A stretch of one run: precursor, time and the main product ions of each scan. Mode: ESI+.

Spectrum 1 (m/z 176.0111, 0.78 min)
m/z 76.997 (93) 86.005 (254) 86.984 (93) 91.967 (230) 95.010 (999) 103.993 (81) 104.015 (341) 105.014 (61) 107.002 (100) 116.006 (158) 117.005 (82) 126.011 (109) 146.008 (165).

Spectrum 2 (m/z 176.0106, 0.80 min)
m/z 76.997 (43) 86.003 (180) 86.996 (78) 95.010 (999) 96.004 (108) 104.015 (406) 116.005 (85).

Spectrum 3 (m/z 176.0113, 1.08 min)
m/z 82.921 (144) 86.004 (224) 86.993 (202) 95.010 (850) 104.014 (223) 107.991 (67) 108.010 (123) 116.005 (999) 125.013 (351) 147.005 (75).

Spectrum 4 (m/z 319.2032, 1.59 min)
m/z 84.959 (155) 93.043 (62) 120.983 (45) 134.074 (79) 135.079 (81) 150.067 (348) 151.073 (56) 160.091 (58) 162.976 (71) 165.090 (726) 166.090 (48) 174.066 (53) 178.109 (51) 180.983 (169) 190.085 (103) 192.098 (112) 198.995 (99) 204.113 (65) 205.110 (135) 240.980 (54) 246.145 (98) 274.077 (60) 274.183 (598) 275.180 (69) 286.141 (54) 302.175 (902) 303.179 (96) 319.204 (999).

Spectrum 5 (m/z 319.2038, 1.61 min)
m/z 84.960 (214) 95.049 (54) 105.069 (110) 121.064 (47) 134.070 (51) 135.042 (58) 146.060 (52) 147.077 (53) 148.074 (71) 150.069 (359) 162.969 (51) 165.091 (584) 166.095 (87) 177.075 (93) 180.987 (330) 189.092 (49) 190.088 (112) 192.103 (75) 198.995 (73) 203.107 (51) 258.147 (56) 260.171 (92) 274.059 (50) 274.178 (601) 275.184 (82) 302.177 (663) 303.177 (67) 319.204 (999).

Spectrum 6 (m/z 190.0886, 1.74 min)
m/z 116.049 (55) 117.055 (467) 118.064 (199) 119.055 (52) 128.053 (49) 129.058 (195) 133.010 (48) 133.052 (93) 144.042 (104) 145.051 (135) 146.059 (999) 172.043 (54) 174.057 (524) 175.062 (95) 190.089 (543).

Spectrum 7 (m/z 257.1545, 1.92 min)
m/z 91.055 (237) 107.049 (343) 121.066 (284) 130.063 (177) 135.045 (392) 136.054 (242) 147.083 (373) 149.056 (274) 151.075 (999) 159.074 (224) 160.078 (238) 161.049 (177) 163.077 (210) 172.079 (184) 174.054 (289) 175.072 (350) 177.090 (233) 178.068 (262) 179.069 (515) 185.093 (222) 189.080 (436) 190.090 (526) 192.106 (500) 203.093 (229) 217.087 (181) 230.117 (313) 231.134 (287) 232.123 (174).

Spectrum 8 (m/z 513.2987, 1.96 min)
m/z 98.889 (170) 110.095 (151) 119.059 (134) 128.059 (135) 157.062 (157) 163.083 (140) 178.100 (142) 190.086 (115) 204.104 (195) 206.120 (142) 214.090 (113) 229.148 (144) 230.117 (221) 240.121 (113) 242.124 (228) 244.137 (155) 245.161 (142) 248.146 (145) 257.122 (156) 270.146 (139) 272.164 (999) 273.171 (355) 286.184 (248) 288.160 (495) 329.246 (168) 464.242 (115) 495.278 (393) 496.295 (131).

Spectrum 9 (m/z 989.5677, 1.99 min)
m/z 242.118 (53) 243.126 (41) 244.131 (48) 272.164 (999) 273.166 (204) 288.162 (43) 495.285 (983) 496.287 (221) 497.299 (90).

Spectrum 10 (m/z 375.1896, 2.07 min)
m/z 93.069 (98) 147.079 (121) 151.082 (127) 161.058 (144) 163.079 (103) 175.076 (209) 176.076 (260) 181.087 (457) 182.091 (93) 190.089 (999) 191.093 (364) 192.097 (97) 203.088 (141) 205.113 (390) 218.120 (144) 228.100 (110) 230.111 (100) 233.127 (494) 240.155 (130) 241.144 (439) 244.136 (230) 246.144 (206) 249.154 (208) 256.131 (120) 272.166 (137) 274.187 (394) 275.187 (158) 286.187 (110).

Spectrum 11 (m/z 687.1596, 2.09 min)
m/z 123.044 (711) 147.046 (251) 165.014 (155) 173.024 (283) 175.039 (196) 177.016 (298) 191.033 (307) 193.053 (215) 195.028 (857) 203.033 (217) 219.028 (450) 221.044 (153) 243.031 (158) 255.062 (164) 261.036 (157) 279.050 (177) 283.060 (306) 301.070 (610) 311.057 (207) 317.064 (372) 329.066 (755) 347.077 (999) 353.068 (154) 371.076 (451) 395.082 (338) 413.089 (380) 431.098 (159) 449.104 (211).

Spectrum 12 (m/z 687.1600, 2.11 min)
m/z 103.043 (216) 123.044 (814) 131.047 (226) 139.039 (174) 151.038 (436) 165.021 (302) 165.054 (332) 175.036 (384) 191.032 (271) 193.050 (243) 195.030 (546) 203.030 (211) 215.029 (239) 219.027 (356) 221.043 (316) 255.065 (644) 261.040 (263) 301.072 (850) 302.073 (210) 317.065 (292) 329.067 (647) 347.080 (999) 371.075 (538) 395.078 (364) 413.082 (410) 414.090 (183) 431.099 (313) 517.097 (196).

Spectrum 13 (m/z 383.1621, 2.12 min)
m/z 103.054 (96) 151.077 (46) 163.063 (279) 164.080 (59) 177.162 (46) 178.086 (999) 179.091 (72) 220.098 (458) 243.044 (40) 323.145 (42) 329.035 (41).

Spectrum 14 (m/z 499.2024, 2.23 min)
m/z 129.069 (40) 157.064 (48) 159.080 (139) 161.097 (42) 187.075 (83) 204.080 (58) 249.112 (999) 250.117 (138).

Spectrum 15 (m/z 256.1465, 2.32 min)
m/z 105.070 (303) 133.068 (272) 144.089 (239) 158.062 (251) 159.067 (218) 160.075 (230) 162.060 (347) 171.067 (694) 172.070 (298) 173.083 (220) 176.070 (925) 177.078 (914) 181.086 (259) 188.072 (239) 190.086 (976) 191.091 (999) 192.100 (729) 202.088 (865) 203.091 (752) 204.101 (437) 205.111 (950) 207.120 (213) 217.113 (295) 221.107 (678) 222.109 (206) 230.118 (375) 242.113 (232) 246.145 (339).

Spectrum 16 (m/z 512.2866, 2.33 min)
m/z 125.108 (72) 135.045 (122) 142.115 (75) 165.092 (133) 166.096 (80) 190.083 (193) 191.095 (136) 201.093 (71) 213.117 (75) 217.122 (61) 226.127 (69) 227.109 (57) 228.133 (129) 231.121 (61) 235.109 (58) 242.115 (179) 243.129 (149) 256.134 (109) 271.146 (65) 272.165 (999) 273.169 (320) 274.172 (124) 300.205 (71) 306.067 (60) 364.023 (65) 376.201 (72) 382.053 (67) 475.229 (66).

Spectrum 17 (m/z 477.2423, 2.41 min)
m/z 95.088 (27) 129.069 (39) 146.063 (37) 151.074 (77) 156.083 (29) 161.058 (32) 171.081 (53) 175.074 (36) 178.086 (91) 185.129 (27) 189.089 (112) 190.088 (64) 206.079 (64) 228.102 (27) 245.152 (74) 273.131 (30) 288.159 (656) 289.163 (45) 462.207 (37) 477.237 (999).

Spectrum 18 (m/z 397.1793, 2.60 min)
m/z 163.064 (132) 178.087 (999) 179.092 (86) 220.097 (281).

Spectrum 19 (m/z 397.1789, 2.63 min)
m/z 84.959 (62) 137.025 (50) 163.061 (73) 164.050 (67) 167.075 (91) 178.039 (62) 178.086 (999) 179.087 (183) 197.028 (82) 220.102 (138) 247.158 (87) 261.243 (85) 274.169 (62) 283.109 (86) 313.131 (69).

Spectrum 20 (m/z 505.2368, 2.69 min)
m/z 220.095 (59) 254.119 (112) 282.114 (65) 283.117 (41) 298.144 (999) 299.148 (253).

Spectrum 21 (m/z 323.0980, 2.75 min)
m/z 79.023 (85) 91.055 (51) 105.034 (40) 131.050 (77) 133.026 (79) 147.042 (130) 148.049 (67) 159.045 (40) 161.023 (241) 175.039 (680) 176.042 (159) 188.042 (72) 189.018 (905) 190.021 (88) 203.071 (999) 204.073 (616) 205.079 (45) 207.026 (61) 227.066 (84) 245.081 (919) 246.085 (145).

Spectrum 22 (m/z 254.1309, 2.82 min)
m/z 105.071 (122) 118.067 (222) 119.066 (234) 130.068 (170) 146.058 (310) 147.073 (210) 149.061 (168) 156.056 (135) 161.047 (147) 161.067 (160) 162.079 (219) 174.057 (269) 176.073 (382) 188.072 (933) 189.078 (797) 190.087 (999) 191.090 (420) 192.103 (255) 204.065 (146) 204.104 (143) 205.111 (533) 206.080 (244) 207.086 (157) 228.074 (251) 230.098 (235) 238.109 (289) 242.115 (180) 245.121 (370).

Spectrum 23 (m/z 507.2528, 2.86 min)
m/z 177.090 (99) 179.103 (67) 188.069 (100) 189.076 (112) 190.084 (206) 191.086 (68) 205.107 (212) 206.079 (129) 206.114 (86) 226.097 (65) 230.120 (106) 244.126 (113) 246.150 (477) 247.149 (95) 256.091 (90) 256.135 (83) 258.147 (101) 270.146 (99) 272.121 (80) 272.167 (411) 274.180 (205) 282.127 (96) 284.127 (158) 300.163 (103) 475.223 (96) 489.233 (458) 490.235 (127) 507.247 (999).

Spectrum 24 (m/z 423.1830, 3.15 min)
m/z 107.050 (155) 123.044 (52) 135.120 (51) 139.039 (194) 165.018 (999) 166.020 (50) 179.036 (41) 183.028 (278) 301.070 (295) 302.071 (81) 377.179 (44).

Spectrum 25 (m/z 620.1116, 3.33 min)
m/z 165.053 (60) 179.034 (163) 180.037 (47) 268.995 (40) 269.044 (999) 270.052 (193) 301.075 (113) 329.057 (106) 343.049 (63) 345.028 (199) 357.020 (61) 363.035 (219) 375.041 (44) 393.034 (70) 470.071 (66) 499.122 (43).

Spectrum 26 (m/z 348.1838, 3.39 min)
m/z 95.087 (52) 109.101 (44) 149.058 (159) 161.048 (47) 163.068 (77) 164.068 (55) 177.053 (101) 178.081 (114) 179.068 (84) 194.080 (385) 195.070 (132) 201.051 (41) 206.081 (999) 216.103 (41) 220.094 (43) 225.048 (49) 229.044 (65) 234.111 (221) 244.062 (40) 262.110 (959) 263.115 (73) 280.116 (347) 294.092 (44).

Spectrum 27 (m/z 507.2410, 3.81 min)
m/z 81.071 (40) 95.085 (52) 121.029 (77) 137.025 (54) 141.016 (47) 165.019 (999) 183.028 (121) 241.104 (46) 299.056 (574) 300.058 (77) 301.071 (161) 315.049 (147) 329.062 (54) 365.088 (46).

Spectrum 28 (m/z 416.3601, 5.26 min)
m/z 79.021 (999) 80.025 (44) 81.015 (45) 81.070 (93) 83.084 (74) 97.102 (43) 100.074 (98) 111.079 (71) 111.116 (48) 136.121 (71) 158.963 (41) 164.152 (40) 170.155 (58) 177.167 (93) 209.188 (62) 211.216 (40) 223.210 (41) 226.218 (64) 236.250 (41) 240.231 (57) 254.251 (69) 263.270 (42) 268.258 (42) 303.315 (94) 304.309 (53) 321.316 (212) 338.343 (759) 339.339 (99).

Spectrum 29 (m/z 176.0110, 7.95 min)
m/z 77.004 (94) 86.005 (537) 86.994 (106) 87.998 (174) 94.995 (319) 95.010 (999) 96.000 (94) 97.004 (105) 103.997 (105) 104.016 (617) 116.005 (266) 117.998 (121) 125.011 (536) 127.054 (67) 146.008 (253) 147.005 (40).

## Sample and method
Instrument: Maxis II HD Bruker q-TOF
Sample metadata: run type: standard
Title: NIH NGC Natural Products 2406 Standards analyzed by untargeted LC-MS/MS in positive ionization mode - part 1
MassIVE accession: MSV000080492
